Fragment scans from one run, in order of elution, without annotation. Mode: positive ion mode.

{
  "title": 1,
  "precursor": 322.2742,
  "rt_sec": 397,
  "mass_to_charge": [99.087, 121.068, 157.001, 195.134, 213.185, 218.050, 218.099, 221.202, 228.979, 259.045, 265.002, 268.275, 268.906, 283.136, 283.261, 300.053, 301.011, 303.226, 305.178, 305.249, 320.260, 322.272],
  "I": [22, 21, 25, 18, 28, 17, 22, 46, 23, 25, 24, 15, 20, 56, 15, 20, 37, 21, 18, 15, 15, 1000]
}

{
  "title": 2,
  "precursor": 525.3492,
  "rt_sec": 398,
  "mass_to_charge": [88.044, 106.056, 155.014, 173.025, 184.073, 242.043, 261.067, 267.275, 339.298, 341.306, 342.307, 343.218, 354.298, 421.267, 422.271, 465.236, 508.300, 509.301, 517.835, 525.352],
  "I": [216, 180, 156, 198, 42, 46, 47, 46, 58, 1000, 219, 48, 106, 185, 112, 50, 99, 42, 43, 241]
}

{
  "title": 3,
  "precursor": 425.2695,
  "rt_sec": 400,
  "mass_to_charge": [85.035, 86.039, 126.037, 133.039, 136.124, 145.107, 149.014, 156.026, 229.071, 243.157, 243.214, 247.895, 248.084, 255.160, 265.254, 268.141, 278.058, 283.220, 289.253, 295.152, 302.250, 311.206, 312.048, 314.127, 319.197, 321.285, 330.341, 337.205, 337.224, 339.239, 367.279, 368.295, 396.040, 423.369, 423.419, 425.265],
  "I": [325, 43, 55, 66, 43, 45, 47, 69, 43, 43, 43, 43, 69, 52, 76, 62, 100, 76, 47, 57, 43, 45, 62, 62, 90, 97, 50, 59, 69, 59, 100, 66, 64, 100, 123, 1000]
}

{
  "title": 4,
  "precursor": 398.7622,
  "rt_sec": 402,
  "mass_to_charge": [81.077, 83.055, 83.091, 85.035, 91.055, 93.076, 94.075, 100.992, 107.090, 112.993, 121.092, 131.011, 133.973, 143.083, 151.009, 154.915, 166.076, 167.026, 171.122, 177.116, 190.044, 204.074, 209.123, 209.946, 210.121, 213.108, 213.173, 218.144, 279.255, 288.261, 319.100, 325.153, 339.226, 343.200, 361.204, 380.283],
  "I": [236, 236, 226, 1000, 217, 236, 255, 245, 207, 217, 264, 453, 226, 491, 207, 226, 302, 519, 302, 207, 311, 245, 613, 292, 255, 245, 207, 453, 311, 349, 236, 302, 405, 698, 424, 245]
}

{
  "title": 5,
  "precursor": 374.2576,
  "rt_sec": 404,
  "mass_to_charge": [79.060, 85.032, 95.090, 97.102, 109.105, 119.086, 120.094, 121.073, 121.108, 123.124, 131.004, 137.101, 149.014, 163.152, 167.024, 197.124, 204.837, 206.129, 208.066, 243.148, 245.224, 263.236, 264.242, 319.209, 320.203, 337.166, 337.207, 337.271, 338.171, 338.213, 339.209, 355.220, 356.220, 374.259],
  "I": [20, 15, 67, 15, 35, 26, 17, 16, 27, 20, 60, 18, 75, 17, 66, 89, 15, 67, 17, 60, 53, 49, 33, 44, 18, 24, 365, 48, 25, 96, 29, 58, 31, 1000]
}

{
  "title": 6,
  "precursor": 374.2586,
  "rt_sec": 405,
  "mass_to_charge": [81.075, 93.076, 95.088, 109.104, 112.995, 131.004, 135.120, 137.138, 147.121, 149.012, 151.162, 163.154, 167.027, 195.124, 197.122, 206.125, 243.144, 245.231, 263.236, 264.238, 319.195, 337.207, 337.267, 338.208, 338.274, 355.217, 356.194, 372.314, 374.259],
  "I": [22, 29, 35, 39, 20, 85, 32, 17, 26, 53, 16, 49, 64, 18, 64, 37, 53, 34, 94, 25, 82, 394, 59, 64, 20, 43, 20, 18, 1000]
}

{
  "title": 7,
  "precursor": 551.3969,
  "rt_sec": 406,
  "mass_to_charge": [131.004, 149.018, 167.026, 197.121, 206.128, 243.146, 263.238, 319.194, 337.207, 355.214, 374.259, 374.761, 375.267, 375.765, 376.260, 376.764, 548.287],
  "I": [79, 53, 41, 60, 92, 47, 40, 95, 152, 83, 1000, 553, 140, 53, 59, 44, 46]
}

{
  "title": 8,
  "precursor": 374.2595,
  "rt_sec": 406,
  "mass_to_charge": [79.059, 81.077, 82.970, 95.092, 97.076, 116.989, 119.089, 121.105, 131.006, 149.011, 153.131, 169.058, 175.793, 179.140, 179.183, 181.093, 197.125, 243.142, 245.226, 246.237, 263.238, 264.229, 286.145, 305.825, 317.190, 319.120, 319.196, 320.205, 337.204, 337.274, 338.210, 339.304, 351.230, 355.216, 372.314, 374.257],
  "I": [26, 73, 34, 84, 35, 27, 24, 47, 99, 144, 48, 24, 33, 28, 62, 26, 68, 52, 65, 32, 65, 31, 26, 50, 26, 29, 125, 47, 344, 98, 51, 29, 38, 41, 26, 1000]
}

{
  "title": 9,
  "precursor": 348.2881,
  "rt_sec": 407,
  "mass_to_charge": [122.067, 149.067, 152.896, 217.066, 248.172, 261.221, 265.206, 285.167, 305.207, 316.182, 321.207, 337.227, 346.272, 348.287],
  "I": [61, 69, 58, 72, 55, 58, 52, 81, 84, 95, 46, 64, 69, 1000]
}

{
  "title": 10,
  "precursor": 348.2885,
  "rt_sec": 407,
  "mass_to_charge": [136.068, 151.052, 157.020, 164.999, 196.131, 224.198, 228.986, 285.173, 286.175, 289.098, 303.185, 321.197, 328.159, 346.195, 348.288],
  "I": [28, 38, 29, 20, 25, 23, 33, 42, 50, 21, 132, 24, 37, 30, 1000]
}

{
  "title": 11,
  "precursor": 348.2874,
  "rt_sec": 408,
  "mass_to_charge": [99.120, 127.117, 128.024, 187.067, 196.151, 219.134, 245.893, 251.757, 256.048, 273.134, 281.163, 282.102, 297.038, 303.186, 304.191, 304.307, 307.121, 309.184, 316.238, 319.213, 321.196, 333.303, 341.179, 345.052, 345.998, 348.288],
  "I": [20, 21, 25, 21, 19, 16, 18, 23, 18, 22, 30, 21, 24, 224, 32, 16, 25, 18, 24, 26, 50, 23, 20, 18, 16, 1000]
}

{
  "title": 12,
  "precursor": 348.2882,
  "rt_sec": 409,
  "mass_to_charge": [132.022, 143.072, 150.976, 167.066, 179.916, 196.972, 209.101, 227.059, 233.126, 241.045, 251.288, 265.275, 267.156, 267.177, 268.171, 270.091, 270.242, 281.180, 285.162, 285.189, 286.137, 296.682, 297.252, 303.186, 304.179, 305.245, 307.260, 309.207, 319.218, 321.200, 326.196, 331.179, 331.226, 346.243, 346.313, 348.287],
  "I": [34, 37, 36, 24, 91, 22, 22, 45, 43, 36, 44, 24, 22, 40, 37, 26, 22, 46, 46, 36, 23, 34, 39, 451, 36, 41, 22, 39, 37, 31, 34, 31, 24, 46, 24, 1000]
}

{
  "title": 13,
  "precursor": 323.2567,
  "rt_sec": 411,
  "mass_to_charge": [84.087, 88.043, 125.986, 133.095, 154.943, 180.963, 198.082, 247.240, 266.166, 283.006, 299.127, 303.195, 307.278, 320.159, 321.234, 323.257],
  "I": [20, 46, 38, 30, 20, 25, 24, 37, 29, 34, 32, 69, 52, 33, 48, 1000]
}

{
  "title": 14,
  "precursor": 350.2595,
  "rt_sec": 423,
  "mass_to_charge": [80.061, 81.074, 93.072, 96.094, 97.106, 109.109, 111.124, 112.033, 121.055, 131.005, 133.108, 149.017, 167.024, 173.161, 185.038, 205.041, 208.067, 223.051, 231.141, 233.107, 239.241, 240.158, 240.242, 295.196, 296.197, 313.208, 313.276, 314.201, 319.318, 331.216, 331.274, 335.222, 348.258, 348.754, 350.259],
  "I": [25, 48, 27, 24, 46, 55, 35, 141, 31, 102, 25, 80, 91, 25, 27, 37, 34, 75, 88, 30, 52, 32, 24, 59, 24, 191, 195, 34, 31, 392, 24, 25, 31, 32, 1000]
}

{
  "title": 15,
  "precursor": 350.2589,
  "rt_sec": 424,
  "mass_to_charge": [81.076, 93.020, 109.107, 112.032, 149.013, 149.900, 156.187, 161.097, 169.076, 221.159, 222.144, 222.857, 223.046, 231.147, 232.090, 240.141, 240.235, 280.261, 291.126, 295.141, 297.816, 303.128, 313.216, 313.274, 314.283, 331.216, 332.218, 332.287, 340.259, 347.340, 348.257, 348.328, 350.260],
  "I": [59, 37, 38, 58, 91, 41, 34, 28, 34, 29, 39, 64, 49, 76, 29, 65, 38, 42, 61, 44, 29, 29, 79, 104, 71, 310, 29, 28, 34, 32, 28, 37, 1000]
}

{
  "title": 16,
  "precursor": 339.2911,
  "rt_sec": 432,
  "mass_to_charge": [83.090, 91.061, 95.090, 97.069, 97.104, 120.919, 121.108, 123.121, 137.134, 140.110, 167.023, 167.144, 168.011, 176.001, 176.991, 179.024, 189.013, 249.137, 255.148, 261.132, 263.024, 265.258, 283.263, 285.091, 309.080, 314.105, 327.737, 337.107, 337.166, 337.213, 337.239, 337.276, 339.288],
  "I": [160, 40, 71, 71, 84, 66, 160, 119, 66, 58, 51, 43, 91, 177, 76, 94, 81, 76, 46, 46, 58, 160, 51, 81, 53, 63, 56, 1000, 109, 89, 73, 175, 628]
}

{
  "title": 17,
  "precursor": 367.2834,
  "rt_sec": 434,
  "mass_to_charge": [81.078, 114.044, 132.962, 137.030, 149.100, 159.123, 161.143, 175.152, 177.090, 181.058, 211.099, 225.114, 231.105, 242.048, 242.095, 243.098, 279.114, 309.114, 319.168, 320.211, 326.221, 328.299, 337.198, 338.213, 342.198, 349.289, 355.160, 355.218, 365.137, 365.209, 365.260, 365.299, 367.282],
  "I": [32, 55, 27, 32, 40, 25, 33, 41, 38, 27, 32, 35, 30, 33, 33, 51, 29, 30, 78, 49, 49, 74, 95, 124, 25, 38, 29, 52, 79, 32, 59, 25, 1000]
}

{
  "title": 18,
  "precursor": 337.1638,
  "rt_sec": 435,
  "mass_to_charge": [116.967, 128.114, 145.109, 153.990, 154.995, 174.993, 176.987, 184.991, 189.006, 191.152, 199.026, 226.084, 227.047, 229.041, 239.060, 240.063, 255.124, 298.205, 335.151, 335.221],
  "I": [489, 578, 734, 489, 556, 489, 556, 622, 711, 400, 956, 489, 445, 534, 400, 467, 622, 422, 1000, 600]
}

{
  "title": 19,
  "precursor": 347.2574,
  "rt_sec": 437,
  "mass_to_charge": [75.050, 83.093, 169.117, 184.071, 217.130, 253.258, 259.120, 287.051, 326.358, 327.284, 328.100, 343.209, 344.384, 345.242, 347.258],
  "I": [52, 36, 36, 28, 28, 28, 43, 35, 29, 38, 42, 32, 22, 57, 1000]
}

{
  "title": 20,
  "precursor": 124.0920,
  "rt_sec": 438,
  "mass_to_charge": [107.062, 124.093],
  "I": [82, 1000]
}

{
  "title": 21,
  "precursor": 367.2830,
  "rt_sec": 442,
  "mass_to_charge": [145.000, 146.000, 157.984, 166.995, 168.065, 177.061, 178.985, 181.002, 184.067, 189.166, 193.130, 197.087, 213.019, 221.159, 229.021, 231.005, 263.186, 269.079, 290.829, 301.215, 307.199, 309.208, 311.216, 311.298, 345.261, 365.135, 365.301, 367.280],
  "I": [92, 59, 64, 67, 59, 56, 53, 56, 75, 70, 100, 92, 67, 47, 78, 56, 72, 50, 78, 84, 45, 53, 86, 53, 84, 142, 50, 1000]
}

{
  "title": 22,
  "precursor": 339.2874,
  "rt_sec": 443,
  "mass_to_charge": [81.074, 83.088, 97.068, 97.107, 107.090, 109.107, 110.106, 123.127, 151.152, 155.103, 161.136, 162.143, 163.152, 166.133, 167.110, 177.167, 180.009, 193.201, 195.173, 207.015, 233.143, 233.227, 241.218, 245.227, 255.073, 263.235, 272.972, 300.221, 315.926, 321.282, 323.302, 327.211, 329.151, 337.104, 337.169, 339.287],
  "I": [50, 82, 55, 155, 76, 73, 73, 58, 111, 70, 52, 85, 87, 47, 61, 55, 79, 79, 58, 82, 58, 64, 79, 120, 50, 73, 58, 76, 82, 52, 117, 55, 50, 519, 105, 1000]
}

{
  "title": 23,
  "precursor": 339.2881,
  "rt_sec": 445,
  "mass_to_charge": [81.063, 110.063, 111.086, 111.120, 119.090, 123.119, 137.135, 139.115, 141.097, 157.008, 165.130, 167.150, 180.925, 181.163, 189.180, 198.139, 205.151, 233.078, 245.221, 261.884, 263.239, 264.245, 299.212, 320.397, 323.278, 337.105, 337.193, 337.274, 339.288],
  "I": [5, 6, 5, 6, 12, 6, 7, 8, 6, 6, 12, 18, 6, 6, 6, 6, 6, 5, 14, 7, 36, 7, 6, 8, 6, 98, 5, 113, 1000]
}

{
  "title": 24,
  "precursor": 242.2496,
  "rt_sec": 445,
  "mass_to_charge": [107.056, 111.122, 119.085, 125.049, 128.059, 178.978, 188.140, 197.100, 199.124, 242.246],
  "I": [46, 60, 46, 43, 51, 68, 60, 46, 46, 1000]
}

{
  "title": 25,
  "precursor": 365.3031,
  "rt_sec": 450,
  "mass_to_charge": [95.101, 195.020, 195.121, 196.046, 244.166, 245.179, 270.114, 293.998, 309.288, 327.233, 349.201, 363.288, 365.303],
  "I": [21, 17, 21, 20, 36, 19, 17, 16, 19, 13, 14, 101, 1000]
}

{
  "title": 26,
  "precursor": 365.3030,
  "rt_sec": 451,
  "mass_to_charge": [116.079, 148.998, 156.920, 184.086, 196.114, 211.110, 312.789, 336.890, 347.052, 347.947, 348.301, 356.441, 362.652, 363.183, 363.216, 363.289, 365.301],
  "I": [8, 9, 9, 11, 7, 8, 9, 5, 8, 8, 5, 9, 7, 11, 8, 103, 1000]
}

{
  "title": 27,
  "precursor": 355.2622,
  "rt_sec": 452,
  "mass_to_charge": [77.011, 83.094, 107.053, 112.994, 113.083, 131.090, 133.090, 171.170, 173.139, 184.070, 189.117, 200.143, 206.072, 209.151, 231.074, 281.108, 297.116, 307.222, 313.284, 315.219, 317.209, 331.286, 331.915, 333.284, 336.241, 343.273, 349.309, 353.244, 355.260],
  "I": [113, 119, 97, 60, 94, 78, 69, 69, 63, 56, 88, 85, 78, 100, 69, 72, 72, 69, 81, 107, 56, 75, 56, 88, 66, 97, 125, 60, 1000]
}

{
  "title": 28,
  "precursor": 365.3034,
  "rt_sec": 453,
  "mass_to_charge": [126.937, 132.016, 184.078, 236.113, 283.024, 291.166, 323.219, 336.882, 339.121, 339.217, 357.233, 363.288, 365.303],
  "I": [5, 7, 7, 6, 6, 7, 6, 5, 5, 14, 6, 116, 1000]
}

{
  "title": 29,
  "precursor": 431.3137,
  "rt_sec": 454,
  "mass_to_charge": [85.033, 90.982, 120.084, 121.087, 123.119, 131.052, 135.106, 149.062, 149.138, 154.066, 166.090, 167.088, 185.104, 251.161, 305.966, 310.240, 365.299, 413.114, 428.817, 429.134, 429.165, 429.246, 429.312, 429.388, 431.313],
  "I": [39, 13, 195, 35, 20, 21, 19, 22, 26, 24, 196, 24, 25, 15, 18, 16, 40, 14, 15, 25, 30, 18, 18, 25, 1000]
}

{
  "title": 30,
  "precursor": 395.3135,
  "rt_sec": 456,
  "mass_to_charge": [82.951, 86.101, 98.040, 125.100, 132.107, 145.125, 209.054, 250.064, 267.040, 310.309, 319.307, 327.217, 331.167, 335.205, 353.274, 355.287, 363.168, 374.194, 393.161, 393.237, 393.308, 395.311],
  "I": [62, 337, 69, 75, 194, 75, 56, 53, 84, 75, 62, 131, 59, 59, 188, 78, 62, 53, 78, 50, 66, 1000]
}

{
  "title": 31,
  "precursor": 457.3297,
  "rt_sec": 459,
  "mass_to_charge": [85.105, 96.095, 113.137, 120.070, 121.088, 124.088, 140.076, 142.135, 149.100, 150.985, 161.010, 166.089, 171.012, 185.048, 192.964, 203.101, 279.104, 299.267, 301.186, 324.866, 325.168, 325.728, 327.294, 356.197, 357.165, 378.297, 399.178, 399.309, 413.217, 419.253, 422.864, 442.074, 442.195, 455.280, 455.347, 457.335],
  "I": [57, 46, 55, 48, 48, 39, 53, 53, 61, 57, 63, 98, 61, 44, 59, 35, 37, 39, 50, 39, 44, 53, 39, 35, 46, 55, 74, 46, 42, 35, 37, 35, 39, 77, 42, 1000]
}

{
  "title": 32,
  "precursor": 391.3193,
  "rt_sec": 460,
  "mass_to_charge": [75.046, 137.131, 167.014, 183.065, 205.002, 227.135, 245.091, 341.240, 380.356, 389.240, 389.261, 389.303, 391.317],
  "I": [22, 25, 20, 22, 25, 18, 26, 38, 21, 22, 25, 101, 1000]
}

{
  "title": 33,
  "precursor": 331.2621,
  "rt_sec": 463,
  "mass_to_charge": [75.051, 99.124, 120.889, 123.122, 128.956, 152.877, 191.125, 199.174, 247.240, 273.941, 308.899, 309.722, 312.297, 329.147, 331.261],
  "I": [88, 61, 84, 84, 77, 108, 71, 111, 67, 54, 128, 57, 64, 98, 1000]
}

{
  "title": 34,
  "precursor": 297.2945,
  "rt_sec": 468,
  "mass_to_charge": [85.036, 96.048, 97.106, 123.120, 134.113, 149.117, 149.135, 158.111, 162.113, 167.106, 183.052, 194.171, 223.079, 228.899, 250.092, 256.267, 257.259, 258.273, 271.223],
  "I": [51, 59, 67, 67, 56, 45, 59, 56, 56, 73, 48, 59, 79, 73, 87, 1000, 70, 56, 93]
}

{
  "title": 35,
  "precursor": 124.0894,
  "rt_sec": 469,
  "mass_to_charge": [84.052, 116.982, 124.091],
  "I": [41, 60, 1000]
}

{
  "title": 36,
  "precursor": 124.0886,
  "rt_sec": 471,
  "mass_to_charge": [116.966, 119.967, 124.092],
  "I": [70, 41, 1000]
}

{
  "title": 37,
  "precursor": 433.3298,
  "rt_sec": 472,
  "mass_to_charge": [81.051, 85.107, 90.982, 105.074, 133.067, 135.027, 155.011, 158.947, 158.967, 184.893, 209.102, 209.138, 226.951, 244.852, 248.158, 268.272, 284.262, 324.988, 349.303, 362.930, 367.212, 373.189, 389.090, 390.862, 391.955, 413.288, 417.295, 425.810, 430.834, 431.304, 431.366, 433.328],
  "I": [45, 51, 109, 62, 62, 45, 49, 64, 34, 68, 43, 43, 72, 55, 36, 45, 77, 40, 72, 43, 40, 57, 43, 60, 40, 47, 51, 45, 45, 49, 36, 1000]
}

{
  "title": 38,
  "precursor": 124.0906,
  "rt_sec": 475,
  "mass_to_charge": [84.063, 93.964, 124.091],
  "I": [41, 52, 1000]
}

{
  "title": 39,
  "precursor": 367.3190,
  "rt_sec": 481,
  "mass_to_charge": [182.174, 211.960, 343.106, 365.141, 365.205, 365.255, 365.305, 367.318],
  "I": [8, 8, 7, 31, 7, 13, 161, 1000]
}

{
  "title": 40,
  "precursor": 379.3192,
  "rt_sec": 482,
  "mass_to_charge": [131.990, 175.138, 193.200, 211.033, 265.252, 313.069, 340.142, 355.025, 377.158, 377.218, 377.262, 377.306, 379.319],
  "I": [71, 74, 74, 71, 74, 74, 80, 97, 57, 51, 46, 151, 1000]
}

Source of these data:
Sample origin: Homo sapiens
MS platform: impact
Study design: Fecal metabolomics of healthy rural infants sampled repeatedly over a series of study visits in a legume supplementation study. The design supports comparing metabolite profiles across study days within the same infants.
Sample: method: C18 reverse phase, ESI positive, Maxis Impact HD; extract: ethanol-water (9:1); clinical group: healthy; material: feces; time: day 2
Dataset: Malawi Legume Study
Tags: Stool, metabolomics
MassIVE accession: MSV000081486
